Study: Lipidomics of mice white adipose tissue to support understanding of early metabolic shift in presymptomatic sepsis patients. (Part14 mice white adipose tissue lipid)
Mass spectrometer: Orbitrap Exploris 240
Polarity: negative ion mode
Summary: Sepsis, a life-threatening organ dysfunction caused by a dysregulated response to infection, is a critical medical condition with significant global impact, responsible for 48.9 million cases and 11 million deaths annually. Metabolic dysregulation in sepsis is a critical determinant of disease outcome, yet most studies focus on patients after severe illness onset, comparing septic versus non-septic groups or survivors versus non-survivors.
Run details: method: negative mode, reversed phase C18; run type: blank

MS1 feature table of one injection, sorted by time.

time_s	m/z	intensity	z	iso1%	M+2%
387	236.759	2.7e4	-	-	-
387	247.840	2.6e4	-	-	-
387	544.184	2.5e4	-	-	-
387	255.233	2.3e4	-	-	-
388	272.959	3.5e4	-	-	-
388	463.113	2.4e4	-	-	-
389	447.972	2.7e4	-	-	-
389	508.122	2.5e4	-	-	-
390	500.141	2.5e4	-	-	-
390	810.035	5.6e4	-	-	-
390	800.142	4.2e4	1	75	-
390	830.094	3.0e4	-	-	-
390	458.861	2.5e4	-	-	-
391	828.094	3.2e4	-	-	-
391	281.950	2.9e4	-	-	-
391	305.900	2.8e4	-	-	-
391	306.919	2.6e4	-	-	-
392	201.071	5.1e4	-	-	-
392	326.903	4.1e4	-	-	-
392	683.172	3.5e4	-	-	-
392	736.016	2.9e4	-	-	-
392	628.250	2.7e4	-	-	-
392	299.919	2.5e4	-	-	-
392	938.490	4.5e4	-	-	-
392	799.141	4.5e4	-	-	-
392	812.033	3.7e4	-	-	-
392	293.179	3.2e4	-	-	-
392	458.128	3.1e4	-	-	-
392	248.849	2.7e4	-	-	-
392	660.824	2.7e4	-	-	-
392	254.924	2.6e4	-	-	-
393	491.359	5.6e4	-	-	-
393	829.095	3.5e4	-	-	-
394	551.237	5.2e4	-	-	-
394	598.373	4.4e4	-	-	-
394	656.160	4.1e4	-	-	-
394	839.463	4.1e4	-	-	-
394	513.169	4.0e4	-	-	-
394	661.997	3.1e4	-	-	-
394	384.875	2.8e4	-	-	-
394	473.851	4.0e4	-	-	-
394	631.249	3.4e4	-	-	-
394	354.913	3.2e4	-	-	-
394	272.959	2.9e4	-	-	-
394	454.135	2.7e4	-	-	-
395	234.912	2.6e4	-	-	-
395	257.954	2.6e4	-	-	-
395	462.879	2.4e4	-	-	-
396	821.064	5.0e4	1	51	-
396	612.768	3.8e4	-	-	-
396	277.821	3.2e4	-	-	-
396	309.895	3.1e4	-	-	-
396	227.493	2.9e4	-	-	-
396	576.175	2.8e4	-	-	-
396	371.840	2.6e4	-	-	-
396	204.980	2.6e4	-	-	-
396	315.965	5.0e4	-	-	-
396	274.960	3.4e4	-	-	-
396	954.234	3.0e4	-	-	-
396	683.173	2.9e4	-	-	-
397	308.936	2.5e4	-	-	-
398	631.818	2.7e4	-	-	-
398	203.060	2.5e4	-	-	-
398	424.911	5.4e4	-	-	-
400	635.760	2.8e4	-	-	-
400	236.759	2.5e4	-	-	-
400	331.979	2.4e4	-	-	-
400	811.035	3.5e4	-	-	-
400	680.756	3.2e4	-	-	-
400	657.157	2.5e4	-	-	-
401	361.890	3.4e4	-	-	-
401	809.038	2.8e4	-	-	-
401	257.768	2.7e4	-	-	-
402	634.761	3.3e4	-	-	-
402	598.007	3.2e4	-	-	-
402	644.789	3.2e4	-	-	-
402	411.881	2.4e4	-	-	-
403	790.782	2.9e4	-	-	-
404	651.104	2.6e4	-	-	-
404	258.916	2.5e4	-	-	-
404	784.766	2.5e4	-	-	-
404	671.797	2.5e4	-	-	-
404	436.816	2.5e4	-	-	-
404	227.925	2.4e4	-	-	-
404	420.068	3.3e4	-	-	-
404	448.100	2.7e4	-	-	-
405	430.860	4.6e4	-	-	-
405	1025.254	3.0e4	-	-	-
405	581.140	2.6e4	-	-	-
405	566.774	2.4e4	-	-	-
406	722.795	3.4e4	-	-	-
406	703.746	3.3e4	-	-	-
406	223.848	3.2e4	-	-	-
406	254.924	2.8e4	-	-	-
406	384.875	2.6e4	-	-	-
406	248.849	2.6e4	-	-	-
406	492.832	2.3e4	-	-	-
407	309.174	3.3e4	-	-	-
407	492.898	2.9e4	-	-	-
407	712.773	2.5e4	-	-	-
